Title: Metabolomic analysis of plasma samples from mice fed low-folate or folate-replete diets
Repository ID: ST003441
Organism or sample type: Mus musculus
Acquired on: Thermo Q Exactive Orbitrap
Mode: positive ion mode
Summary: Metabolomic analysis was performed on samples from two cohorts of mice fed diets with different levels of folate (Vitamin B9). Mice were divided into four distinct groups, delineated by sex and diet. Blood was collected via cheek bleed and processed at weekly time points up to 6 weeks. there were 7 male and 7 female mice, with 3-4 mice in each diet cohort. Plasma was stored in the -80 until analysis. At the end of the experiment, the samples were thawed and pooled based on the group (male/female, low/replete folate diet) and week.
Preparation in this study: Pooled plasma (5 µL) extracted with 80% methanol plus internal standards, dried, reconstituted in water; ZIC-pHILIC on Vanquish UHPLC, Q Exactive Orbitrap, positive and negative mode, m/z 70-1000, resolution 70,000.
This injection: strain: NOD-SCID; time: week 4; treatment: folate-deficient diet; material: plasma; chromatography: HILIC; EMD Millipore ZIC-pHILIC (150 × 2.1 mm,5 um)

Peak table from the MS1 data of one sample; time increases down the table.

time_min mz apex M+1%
11.69 931.714 3.1e5 -
11.69 786.656 2.2e5 -
11.71 627.533 1.9e5 -
11.73 298.137 2.2e5 -
11.75 735.697 3.1e5 -
11.77 798.727 4.7e5 -
11.79 776.651 3.0e5 -
11.79 132.102 1.6e5 -
11.81 262.139 6.1e5 -
11.81 138.055 4.2e5 -
11.81 815.632 2.2e5 -
11.83 790.620 2.1e5 -
11.85 673.229 5.2e5 35
11.87 164.930 1.6e5 -
11.87 832.583 1.6e5 -
11.87 405.198 1.4e5 -
11.91 800.612 2.2e5 -
11.91 235.080 1.6e5 -
11.91 218.150 1.3e5 -
11.93 836.610 2.5e5 -
11.93 365.206 1.6e5 -
11.93 788.668 1.5e5 -
11.93 309.165 1.4e5 -
11.95 202.180 1.1e5 -
11.97 290.087 3.2e5 -
11.97 735.748 2.8e5 -
11.97 786.657 2.2e5 -
11.97 901.820 1.7e5 -
11.99 201.984 5.4e5 -
12.01 796.405 1.8e5 -
12.03 735.854 2.1e5 -
12.03 157.170 1.5e5 -
12.03 772.580 1.2e5 -
12.05 147.113 6.1e5 -
12.05 129.102 3.0e5 -
12.05 310.087 2.6e5 -
12.05 635.140 1.7e5 -
12.05 822.222 1.4e5 -
12.07 619.165 8.7e5 23
12.07 776.627 2.7e5 -
